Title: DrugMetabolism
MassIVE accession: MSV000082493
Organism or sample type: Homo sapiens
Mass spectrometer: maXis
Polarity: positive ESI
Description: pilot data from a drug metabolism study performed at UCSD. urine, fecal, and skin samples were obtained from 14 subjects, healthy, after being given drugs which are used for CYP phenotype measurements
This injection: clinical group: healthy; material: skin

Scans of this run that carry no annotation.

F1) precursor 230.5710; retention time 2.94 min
105.0290[100.0] 197.0104[46.9] 215.0213[35.7] 178.9994[25.2] 163.0260[21.4] 225.0628[18.0] 149.0572[16.0] 150.0605[13.0] 160.9895[12.6] 181.0370[11.7] 207.0521[11.5] 145.0105[9.4] 106.0317[8.2]

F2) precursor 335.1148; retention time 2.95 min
230.0698[100.0] 231.0711[6.3] 105.0289[4.5] 285.0645[4.4] 267.0548[4.2]

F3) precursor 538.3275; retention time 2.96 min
133.0831[100.0] 230.0698[91.5] 177.1109[75.7] 89.0538[49.9] 221.1378[47.5] 199.1192[31.5] 155.0974[27.6] 477.2448[24.0] 265.1621[19.1] 536.3164[18.9] 151.0328[18.1] 535.2851[17.8] 175.0952[17.1] 478.2459[14.7] 144.0800[14.5] 325.2039[14.0] 239.1418[13.4] 251.1622[13.4] 168.1007[13.2] 397.2424[12.1] 521.1307[11.1] 355.0256[10.6] 527.7971[10.6] 222.1437[9.8] 243.1760[9.6] 311.1317[9.6] 435.6723[9.6] 225.0854[9.0] 233.0787[9.0] 102.0625[8.8] 134.0895[8.8] 169.0653[8.5] 132.0650[8.3] 317.1107[8.3] 477.2810[8.3] 178.1176[8.0]

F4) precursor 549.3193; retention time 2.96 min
337.1048[100.0] 338.1057[18.7] 233.0775[11.4] 188.1026[6.6] 89.0537[5.1]

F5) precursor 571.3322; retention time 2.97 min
365.1365[100.0] 133.0823[69.3] 177.1091[43.8] 89.0537[40.4] 166.0865[38.5] 188.1041[34.6] 144.0762[23.1] 285.0700[22.8] 210.1154[22.4] 181.0461[17.3] 232.1250[16.1] 184.0709[13.5] 239.1448[13.0] 254.1428[12.8] 569.3312[12.3] 568.3018[12.2] 261.1062[12.0] 221.1266[9.9] 134.0877[9.8] 87.0394[9.6] 298.6744[8.4] 131.0665[8.2] 365.1898[8.2] 440.1433[8.1] 155.0987[7.5] 234.1530[7.4] 337.1081[7.4] 199.0563[7.2] 199.1197[7.2] 267.1376[7.2] 105.0159[6.8] 349.1885[6.8] 163.0462[6.7] 243.0488[6.5] 571.3358[6.5] 315.0836[6.3]

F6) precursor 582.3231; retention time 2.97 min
582.3215[100.0] 133.0819[9.1] 579.8235[7.8] 421.1535[6.2] 337.1029[4.5] 177.1078[4.2] 579.3233[3.9] 571.3334[3.4] 89.0559[3.1] 188.0996[2.9] 267.1524[2.7] 489.1648[2.7] 144.0728[2.6] 166.0901[2.6] 201.1285[2.5] 376.2205[2.5] 580.3439[2.4] 265.1701[2.4] 504.8167[2.4] 276.1577[2.3] 351.2226[2.0] 232.1232[2.0] 265.1375[1.8] 356.1333[1.8] 486.1434[1.7] 275.0483[1.6] 571.8292[1.6] 189.0886[1.6] 365.1274[1.5] 579.2656[1.5] 283.1637[1.5] 520.2330[1.5] 559.0129[1.5] 580.8110[1.5] 317.1211[1.4] 414.1620[1.4]

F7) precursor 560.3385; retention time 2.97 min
89.0558[100.0] 337.1032[71.2] 177.1122[68.8] 133.0825[56.0] 124.0762[54.1] 221.1363[44.9] 351.1741[29.0] 199.1282[24.8] 338.1065[24.6] 243.1507[22.1] 557.7993[17.7] 210.1155[17.2] 265.1642[16.0] 558.3372[15.0] 168.1076[14.7] 144.0716[14.5] 233.0832[12.5] 310.1875[12.5] 175.0947[12.3] 287.1801[12.0] 557.8305[12.0] 198.0673[11.8] 351.2094[11.8] 155.1029[10.8] 87.0360[10.6] 219.1185[10.6] 349.1959[10.3] 558.2996[10.3] 111.0744[10.1] 166.0947[10.1] 364.9879[9.6] 146.0936[9.1] 349.1583[8.8] 364.8844[8.8] 125.0479[8.6] 315.0833[8.6]

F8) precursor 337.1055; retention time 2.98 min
337.1045[100.0] 335.1838[14.9] 335.1490[1.9] 221.0793[1.4] 191.1935[1.3] 178.0560[1.2] 275.1972[1.2] 335.1049[1.2] 181.0397[1.1] 225.0774[1.1] 254.1021[1.1] 246.0966[1.0] 217.0822[0.9] 279.1037[0.9] 283.6862[0.9] 256.0852[0.9] 188.1430[0.8] 256.1241[0.8] 236.1306[0.8] 304.0891[0.8] 249.0260[0.7] 134.0433[0.7] 235.0986[0.7] 309.1111[0.7] 230.0686[0.7] 247.1127[0.7] 285.0711[0.7] 311.0492[0.7] 176.0742[0.7] 300.1688[0.7] 167.1059[0.6] 323.0704[0.6]

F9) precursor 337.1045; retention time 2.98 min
337.1055[100.0] 335.1840[14.2] 237.0851[0.9] 153.0888[0.7] 151.0358[0.6] 210.1148[0.6]

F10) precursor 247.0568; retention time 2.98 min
247.0586[100.0] 149.0578[17.1] 176.0282[7.6] 189.1243[7.3] 145.0444[6.7] 112.0432[6.4] 163.0845[6.4] 123.0417[6.2] 226.0836[6.2] 177.0468[5.9] 181.0677[5.9] 245.0612[5.9] 178.9983[5.6] 207.0847[5.6] 179.0668[4.8]

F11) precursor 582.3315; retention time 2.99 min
582.3259[100.0] 89.0559[42.6] 133.0822[36.7] 177.1107[32.4] 337.0992[23.1] 146.0885[19.5] 221.1376[19.5] 199.1258[17.8] 265.1600[16.6] 571.3167[8.0] 259.0453[7.7] 178.1065[7.3] 267.1513[6.9] 263.1185[6.7] 149.0603[6.6] 278.0892[6.6] 287.1785[6.5] 164.1040[6.0] 579.3370[6.0] 102.0661[5.9] 301.1013[5.9] 322.8660[5.9] 514.2384[5.9] 342.1958[5.7] 409.1490[5.6] 338.0973[5.3] 289.1679[5.2] 341.1469[5.2] 394.2380[5.2] 579.1700[5.2] 131.0369[5.0] 166.0761[5.0] 483.2212[4.9] 135.0887[4.7] 309.1910[4.7] 155.0992[4.6]

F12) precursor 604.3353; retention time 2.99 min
604.3359[100.0] 601.8522[7.3] 601.3342[6.2] 144.0729[5.8] 602.3528[5.5] 166.0900[5.2] 593.8514[5.0] 254.1460[4.9] 89.0556[3.7] 133.0854[3.3] 289.0970[3.0] 593.3394[3.0] 177.1117[2.9] 538.6052[2.6] 232.1330[2.5] 365.1331[2.5] 391.1039[2.5] 601.2498[2.5] 602.8289[2.5] 210.1136[2.4] 407.9037[2.2] 366.1444[2.2] 335.1817[2.1] 289.1381[1.9] 422.1395[1.9] 343.1481[1.9] 415.1153[1.9] 215.0347[1.8] 391.1851[1.8] 175.1092[1.8] 337.1051[1.8] 161.0862[1.7] 595.2732[1.7] 228.1437[1.6] 293.1341[1.6] 299.1589[1.6]

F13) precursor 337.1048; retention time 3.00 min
337.1054[100.0] 335.1835[17.4] 199.0933[0.8]

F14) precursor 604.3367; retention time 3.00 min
604.3349[100.0] 177.1105[22.7] 89.0551[18.2] 243.1509[13.5] 133.0864[10.7] 221.1368[9.2] 144.0744[7.0] 365.1432[6.3] 601.8201[6.0] 175.1000[5.3] 254.1396[5.1] 602.3282[4.7] 289.1448[4.7] 168.1048[4.6] 134.0875[4.4] 80.0464[4.3] 567.1277[4.3] 166.0911[4.2] 188.0982[4.1] 593.3568[4.0] 293.1742[3.5] 601.2676[3.5] 309.1881[3.3] 287.1859[3.2] 222.1418[3.1] 131.0692[3.1] 351.1969[3.1] 169.1009[2.9] 210.1129[2.9] 299.1669[2.9] 323.1442[2.9] 163.0298[2.8] 276.1533[2.7] 395.2249[2.6] 557.4965[2.6] 195.1002[2.6]

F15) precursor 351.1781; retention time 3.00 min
351.1770[100.0] 349.1956[45.2] 235.0917[43.5] 349.1228[32.0] 293.1331[19.4] 277.1018[14.3] 326.3701[12.1] 333.2086[12.1] 135.0754[10.7] 245.2562[9.8] 315.1672[9.8] 307.1810[9.6] 185.0995[9.3] 165.0878[9.0] 193.0818[9.0] 156.0889[8.4] 167.0322[8.4] 217.0859[8.4] 105.0273[8.1] 285.0932[7.6] 289.1936[7.3] 313.0856[7.3] 334.1756[7.3] 343.1063[7.3] 275.1360[7.0] 325.0957[6.7] 327.1451[6.5] 331.1985[6.5] 134.0901[6.2] 121.0237[5.9] 178.9635[5.9] 292.0447[5.9] 306.0971[5.9] 164.0844[5.6] 291.1570[5.6] 268.0516[5.3]

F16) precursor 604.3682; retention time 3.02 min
133.0813[100.0] 89.0535[79.0] 337.1045[75.1] 601.2616[75.1] 221.1362[66.2] 177.1106[65.6] 601.8609[58.6] 199.1267[56.7] 365.1284[47.1] 233.0753[39.5] 277.0973[34.4] 124.0771[33.8] 243.1504[32.5] 315.1045[28.7] 566.7628[27.4] 283.1685[26.8] 318.1125[26.1] 365.1589[25.5] 291.1532[24.8] 293.0777[24.8] 357.1301[24.8] 317.1207[24.2] 373.2304[24.2] 593.8422[24.2] 168.0648[23.6] 291.1150[23.6] 332.6599[23.6] 439.6882[23.6] 233.1638[22.9] 155.0923[22.3] 432.2280[22.3] 157.0826[21.7] 168.0961[21.7] 189.1265[21.7] 189.1684[21.7] 223.1480[21.0]

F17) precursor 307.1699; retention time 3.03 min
307.1724[100.0] 107.0469[75.8] 305.1354[60.5] 131.0464[54.0] 173.0979[39.5] 108.0476[23.2] 147.0792[20.8] 187.1091[20.4] 149.9960[17.7] 292.1508[17.0] 189.1211[16.6] 159.0772[15.9] 213.1048[12.1] 117.0656[11.4] 296.1508[11.1] 138.0596[10.7] 205.0638[10.4] 157.0591[9.7] 221.1272[9.0] 133.0607[8.6] 140.1068[8.6] 145.0954[8.6] 197.0149[8.6] 290.1856[8.6] 132.0502[8.3] 215.0340[8.3] 223.0975[8.3] 129.0369[8.0] 227.1065[8.0] 238.9928[8.0] 121.0902[7.6] 184.1251[7.3] 214.1290[7.3] 261.1813[7.3] 175.1550[6.9] 195.0971[6.9]

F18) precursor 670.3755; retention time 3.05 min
670.3738[100.0] 177.1111[25.6] 221.1332[14.9] 667.8622[14.3] 281.1596[11.4] 133.0848[11.1] 125.0545[10.8] 337.1082[9.6] 378.2133[8.2] 155.0932[8.0] 246.1505[8.0] 465.1093[7.7] 175.0959[7.6] 167.0986[6.8] 668.4409[6.5] 467.2759[6.4] 339.1719[6.2] 419.2350[6.2] 89.0545[6.1] 365.1404[6.1] 337.1921[5.9] 631.2000[5.8] 168.1057[5.6] 659.3903[5.6] 667.3592[5.6] 514.1899[5.5] 569.1339[5.5] 341.2457[5.2] 119.0822[5.0] 396.0309[5.0] 279.1165[4.9] 117.0815[4.7] 322.1884[4.7] 385.2398[4.7] 668.3297[4.7] 81.0266[4.6]

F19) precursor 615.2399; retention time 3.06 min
615.2411[100.0] 613.3509[3.8] 612.2664[3.4] 300.1215[3.0] 612.2376[3.0] 143.1100[2.3] 189.1169[2.3] 247.1311[2.3] 299.0942[2.3] 613.2254[2.2] 320.7145[2.1] 364.1731[2.1] 227.1463[2.0] 354.0693[2.0] 550.7097[2.0] 339.0622[2.0] 603.8594[2.0] 121.0984[1.9] 163.0828[1.9] 188.1104[1.9] 281.1945[1.9] 337.1321[1.9] 397.0572[1.9] 180.1129[1.9] 433.0898[1.9] 216.1333[1.8] 295.1701[1.8] 339.6717[1.7] 457.2858[1.7] 81.0277[1.7] 177.0917[1.7] 356.0754[1.7] 458.1745[1.7] 613.1891[1.7] 604.2256[1.6] 209.0807[1.6]

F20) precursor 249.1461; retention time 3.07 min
249.1450[100.0] 191.0982[7.8] 229.1206[7.0] 199.0113[6.7] 129.0357[6.5] 218.0675[5.7] 169.0602[5.3] 227.0481[5.3] 117.0875[5.0] 129.0521[5.0] 133.1037[5.0] 107.0805[4.8] 105.0303[4.6] 247.1318[4.4] 164.9664[4.0] 168.0217[4.0] 170.0641[4.0] 177.0901[3.8] 184.0008[3.6] 245.0729[3.6] 210.1454[3.4] 179.1146[3.0]

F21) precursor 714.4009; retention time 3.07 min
714.4042[100.0] 711.9166[17.7] 712.4151[13.5] 221.1167[10.6] 486.2971[9.4] 607.4927[9.2] 666.8179[8.9] 712.3483[8.3] 133.0624[8.1] 179.1068[8.1] 175.1061[7.9] 177.0825[7.9] 226.1412[7.9] 131.0849[7.7] 288.1516[7.7] 317.6863[7.7] 371.1088[7.7] 619.7277[7.7] 711.3763[7.5] 255.1522[7.1] 491.2955[7.1] 644.5714[7.1] 304.2055[6.9] 427.2212[6.9] 84.0729[6.7] 247.1389[6.7] 442.4687[6.7] 540.7321[6.7] 671.0852[6.7] 117.0868[6.5] 211.1327[6.5] 229.1418[6.5] 264.1642[6.5] 221.0472[6.4] 549.2551[6.4] 555.4816[6.4]

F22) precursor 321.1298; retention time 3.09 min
321.1311[100.0] 319.1150[18.3] 319.1842[3.8] 143.0897[3.7] 247.0826[3.3] 319.2247[2.8] 230.0456[2.2] 256.0995[2.2] 149.0618[2.1] 201.0875[2.1] 193.1170[2.0] 101.0551[1.9] 234.1122[1.9] 267.0509[1.8] 318.2224[1.8] 137.0910[1.7] 185.0835[1.7] 207.1123[1.7] 215.1436[1.7] 235.1325[1.7] 285.1594[1.7] 145.1071[1.6] 155.0924[1.6] 179.0665[1.6] 239.1829[1.6] 251.0724[1.6] 301.2074[1.6] 107.0807[1.5] 111.1095[1.5] 151.1149[1.5] 170.0494[1.5] 197.1151[1.5] 304.2264[1.5] 141.0888[1.4] 221.0337[1.4] 248.0944[1.4]

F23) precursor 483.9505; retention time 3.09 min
481.9232[100.0] 481.2760[95.4] 177.1073[88.1] 133.0838[64.2] 482.2562[54.2] 89.0526[49.5] 399.1211[48.6] 472.0192[41.3] 124.0800[40.4] 481.2383[35.8] 481.2110[34.9] 481.3112[34.9] 251.1013[33.0] 263.1314[33.0] 217.0990[31.2] 337.1368[31.2] 302.1516[30.3] 482.1934[30.3] 185.0391[29.3] 197.0249[29.3] 228.0443[29.3] 241.0643[29.3] 294.0500[29.3] 314.0877[29.3] 127.1023[28.4] 464.5296[28.4] 223.1300[27.5] 370.0894[27.5] 396.0884[27.5] 144.0745[26.6] 214.0408[26.6] 400.6924[26.6] 146.0918[25.7] 455.2376[25.7] 210.1557[24.8] 234.1388[24.8]

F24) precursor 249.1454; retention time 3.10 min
249.1451[100.0] 133.0682[6.9] 242.1041[6.2] 183.0659[5.4] 185.0921[4.9] 191.0757[4.6] 197.0069[4.2] 215.0165[3.7] 202.9984[3.2] 235.0777[3.1] 123.1092[2.9] 155.0931[2.9] 230.0812[2.9] 245.1032[2.9] 181.0959[2.6] 233.0321[2.5]

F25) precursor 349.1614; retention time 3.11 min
349.1633[100.0] 347.1845[12.4] 153.0876[5.8] 331.1904[5.1] 155.1044[4.7] 292.1145[3.9] 135.0799[3.8] 263.0711[3.7] 121.0971[3.6] 125.0913[3.5] 251.0877[3.4] 294.2373[3.4] 323.1138[3.4] 143.0609[3.3] 178.1118[3.3] 197.1018[3.3] 249.1422[3.3] 274.0960[3.3] 178.0140[3.2] 241.1896[3.2] 311.6882[3.2] 209.1133[3.1] 233.0759[3.1] 307.1688[3.1] 209.0252[3.0] 217.0764[3.0] 231.1166[3.0] 93.0616[2.8] 139.1093[2.8] 202.1109[2.8] 259.0833[2.8] 279.0309[2.8] 239.1650[2.7] 307.2193[2.7] 113.0922[2.6] 145.0482[2.6]

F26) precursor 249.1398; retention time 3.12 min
183.0155[100.0] 162.1259[87.2] 229.0805[79.5] 214.0760[76.9] 156.0581[74.4] 165.1158[74.4] 145.0620[66.7] 160.9874[64.1] 231.1370[61.6] 105.0261[59.0] 107.0435[59.0] 151.0244[59.0] 178.9920[53.9] 212.0759[53.9] 192.1360[51.3] 232.1438[51.3] 247.1128[51.3] 133.0473[43.6] 204.0789[43.6]

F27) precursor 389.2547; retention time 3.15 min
389.2507[100.0] 369.1376[5.4] 338.1190[3.6] 167.0785[3.1] 324.1424[3.1] 328.2253[2.8] 211.0895[2.6] 342.1613[2.5] 370.2518[2.5] 344.2249[2.4] 143.0478[2.3] 295.0480[2.3] 355.2272[2.3] 323.1120[2.2] 369.1768[2.2] 369.2132[2.2] 251.1289[2.1] 306.2124[2.1] 346.2614[2.1] 335.2186[2.0] 285.1693[1.9] 305.0623[1.9] 333.1601[1.9] 85.0292[1.9] 197.0192[1.9] 249.0942[1.9] 295.1213[1.9] 387.2716[1.9] 209.1583[1.8] 216.0340[1.8] 370.1361[1.8] 175.0721[1.7] 298.1226[1.7] 196.0852[1.6] 243.1996[1.6] 247.0807[1.6]

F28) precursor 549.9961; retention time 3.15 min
337.1051[100.0] 338.1097[25.4] 233.0779[15.0] 133.0834[8.8] 89.0538[5.1] 177.1040[4.8] 87.0397[4.2] 124.0770[4.1] 547.2842[4.1]

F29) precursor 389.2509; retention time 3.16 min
389.2519[100.0] 233.0820[4.3] 346.2514[4.1] 176.8282[3.4] 313.0680[3.4] 370.1383[3.4] 221.0457[3.2] 160.9824[3.2] 233.1526[3.2] 369.1502[3.0] 277.0985[2.9] 144.0776[2.7] 215.1299[2.6] 353.0844[2.6] 387.2110[2.6] 317.2005[2.4] 265.2045[2.3] 195.0177[2.2] 312.0964[2.2] 387.2477[2.2] 201.0084[2.1] 282.0838[2.1] 356.1910[2.0] 199.1712[2.0] 285.1926[2.0] 317.0187[2.0] 350.9881[2.0] 287.1124[1.9] 111.0776[1.8] 209.1249[1.8] 285.0675[1.8] 83.0421[1.7] 195.0964[1.7] 245.1402[1.7] 149.0737[1.6] 151.0460[1.6]

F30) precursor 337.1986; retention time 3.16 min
337.1979[100.0] 335.1844[37.3] 189.1258[4.5] 263.0340[3.9] 130.0590[3.4] 229.1182[3.4] 205.9790[3.3] 312.0867[3.3] 162.0872[3.2] 191.0658[3.1]

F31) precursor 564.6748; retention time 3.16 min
337.1057[100.0] 338.1046[29.9] 133.0801[26.5] 146.0925[24.1] 249.1491[24.1] 251.1287[18.9] 365.1329[17.2] 397.2248[15.1] 205.1275[14.1] 89.0518[12.4] 216.0973[12.4] 117.0796[12.0] 466.0147[12.0] 102.0635[11.0] 167.0708[10.7] 230.0806[10.7] 361.1704[10.7] 195.0641[10.3] 289.1479[10.3] 475.2304[10.0] 190.1308[9.6] 221.1310[9.6] 222.1193[9.6] 248.0694[9.6] 200.1249[9.3] 562.6417[9.3] 347.1852[8.9] 382.1824[8.9] 395.2404[8.9] 229.0812[8.6] 295.0936[8.6] 298.1177[8.6] 342.0909[8.6] 385.1126[8.6] 264.1271[8.2] 327.1585[8.2]

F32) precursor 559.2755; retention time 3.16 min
145.0835[100.0] 207.1369[73.6] 173.0795[46.9] 191.0933[46.9] 337.1087[39.4] 335.1346[32.5] 275.1260[25.7] 177.1140[19.9] 163.1099[18.8] 557.2471[18.5] 317.1250[17.5] 133.0829[16.1] 89.0549[15.8] 277.0950[15.1] 208.1357[14.7] 349.1966[14.4] 297.1193[13.4] 351.1951[13.0] 257.8188[12.7] 501.1148[12.7] 233.0933[12.0] 187.0246[11.3] 322.2212[11.3] 105.0655[11.0] 204.0845[11.0] 402.1699[11.0] 427.1688[11.0] 485.2169[11.0] 524.2583[11.0] 97.0236[10.6] 343.0258[10.6] 80.0483[10.3] 155.0885[10.3] 174.0798[10.3] 189.1233[10.3] 291.1489[10.3]

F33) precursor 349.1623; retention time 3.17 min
349.1616[100.0] 347.1966[4.7] 347.1465[2.4] 167.0840[2.3] 207.1047[2.0] 208.0726[1.6] 264.1311[1.6] 241.0775[1.4] 267.1853[1.4] 99.1119[1.4] 237.9000[1.4] 328.0197[1.4] 259.0854[1.3] 276.0012[1.3] 233.0693[1.3] 303.1674[1.2] 133.0634[1.2] 143.1032[1.2] 329.0909[1.2] 259.1130[1.1] 283.0297[1.1] 291.1101[1.1] 319.1312[1.1] 149.0520[1.1] 292.1649[1.1] 309.2236[1.1] 133.1062[1.0] 217.1591[1.0] 333.2043[1.0] 157.0734[1.0] 190.0718[1.0] 235.1714[1.0] 279.0859[1.0] 304.1610[1.0] 309.0670[1.0] 331.2247[1.0]

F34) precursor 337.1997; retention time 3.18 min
337.1971[100.0] 335.1823[13.2] 335.2184[3.1] 141.0862[3.0] 317.1904[2.9] 95.0452[2.6] 231.1053[2.3] 239.0974[2.3] 307.1063[2.0] 175.0505[1.9] 230.0687[1.9] 223.0869[1.8] 246.1092[1.7] 307.0420[1.7] 140.9876[1.6] 156.0796[1.6] 279.1051[1.6] 269.1518[1.6]

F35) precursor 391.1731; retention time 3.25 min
391.1733[100.0] 373.2238[22.4] 389.1852[10.5] 355.2115[6.7] 231.1191[6.4] 374.2233[5.2] 207.1126[3.7] 227.1307[3.4] 291.0707[3.2] 119.0446[3.1] 260.0894[3.0] 296.1712[2.9] 276.1368[2.8] 125.0882[2.5] 277.2244[2.5] 245.1369[2.5] 325.1049[2.5] 218.0844[2.4] 338.1341[2.4] 97.0941[2.3] 209.1243[2.3] 309.9624[2.3] 131.0816[2.2] 263.1229[2.2] 309.0620[2.2] 389.2321[2.2] 130.0926[2.1] 151.0769[2.1] 167.0701[2.1] 259.0675[2.1] 123.0399[2.0] 357.2347[2.0] 255.0933[1.9] 269.1308[1.9] 282.1626[1.9] 320.1086[1.9]

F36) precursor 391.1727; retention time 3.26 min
391.1729[100.0] 373.2262[23.4] 389.1918[23.0] 355.2147[10.5] 389.2577[8.3] 139.1094[8.0] 245.1403[6.9] 151.1037[6.7] 245.1140[6.7] 203.1255[6.5] 227.1136[6.2] 227.1370[6.2] 275.2021[6.0] 346.2759[5.8] 217.1482[5.6] 195.0313[5.1] 354.1085[5.1] 169.1214[4.9] 171.0989[4.5] 211.1228[4.5] 275.0235[4.5] 279.1727[4.5] 280.0423[4.5] 374.2597[4.5] 275.0467[4.4] 157.0752[4.2] 291.2101[4.2] 305.1183[4.2] 129.0868[4.0] 149.1288[4.0] 295.9700[4.0] 355.1725[4.0] 371.2769[4.0] 189.1422[3.8] 229.9018[3.8] 272.1457[3.8]

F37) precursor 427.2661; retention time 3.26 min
427.2664[100.0] 425.2191[37.5] 275.1339[15.9] 127.1085[13.7] 425.1622[11.9] 382.2144[11.0] 177.1607[10.1] 356.0956[10.1] 113.0700[9.8] 260.1334[9.8] 93.0727[9.1] 170.0292[9.1] 374.2784[9.1] 165.0880[8.5] 236.1087[8.5] 137.0970[8.2] 255.0688[8.2] 340.1878[8.2] 400.0691[8.2] 79.0457[7.9] 95.0821[7.9] 215.9712[7.9] 264.2725[7.9] 294.2207[7.9] 329.1056[7.9] 391.2069[7.9] 224.1188[7.6] 265.0684[7.6] 319.1812[7.6] 347.0835[7.6] 355.0420[7.6] 408.2706[7.6] 417.1581[7.6] 157.0122[7.3] 174.1216[7.3] 233.0318[7.3]

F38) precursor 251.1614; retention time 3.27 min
251.1606[100.0] 185.0711[4.5] 196.0722[4.3] 137.1174[4.2] 129.0158[4.0] 157.0496[3.8] 155.1042[3.6] 167.1061[3.6] 175.1040[3.6] 189.0886[3.6] 192.0878[3.6] 107.0794[3.4] 164.0813[3.4] 168.9751[3.4] 213.0580[3.4] 135.0757[3.2] 226.0678[3.2] 233.1549[2.9] 234.1553[2.8] 232.0635[2.4] 105.0190[2.2] 143.0000[2.2]

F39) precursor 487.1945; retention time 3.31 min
261.1073[100.0] 325.1464[39.0] 485.2209[17.8] 326.1462[16.2] 485.2579[15.3] 233.0755[9.9] 249.1437[9.6] 251.1743[9.6] 262.1007[9.4] 193.1057[9.2] 329.1832[8.7] 208.1490[8.5] 210.1134[8.2] 310.2438[8.2] 213.1510[8.0] 166.1024[7.3] 280.1653[7.3] 439.0674[7.3] 484.7417[7.3] 124.0776[7.0] 127.0345[7.0] 167.0773[7.0] 199.0809[7.0] 279.1590[7.0] 334.1001[7.0] 373.2523[7.0] 327.1239[6.8] 355.1082[6.8] 449.7300[6.8] 453.3311[6.8] 117.0862[6.6] 275.1124[6.6] 378.2534[6.6] 245.1488[6.3] 177.0104[6.1] 229.1555[6.1]

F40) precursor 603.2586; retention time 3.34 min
365.1354[100.0] 366.1394[32.4] 261.1068[15.9] 262.1082[6.9] 337.1047[6.9] 217.1289[5.4] 401.1812[5.2] 252.1516[5.1] 541.6600[5.1] 432.1358[4.9] 213.0738[4.6] 552.8678[4.6] 377.2027[4.5] 405.0860[4.5] 545.8773[4.5] 272.1329[4.4] 457.1696[4.2] 524.0881[4.2] 343.1190[4.1] 566.3449[4.1]
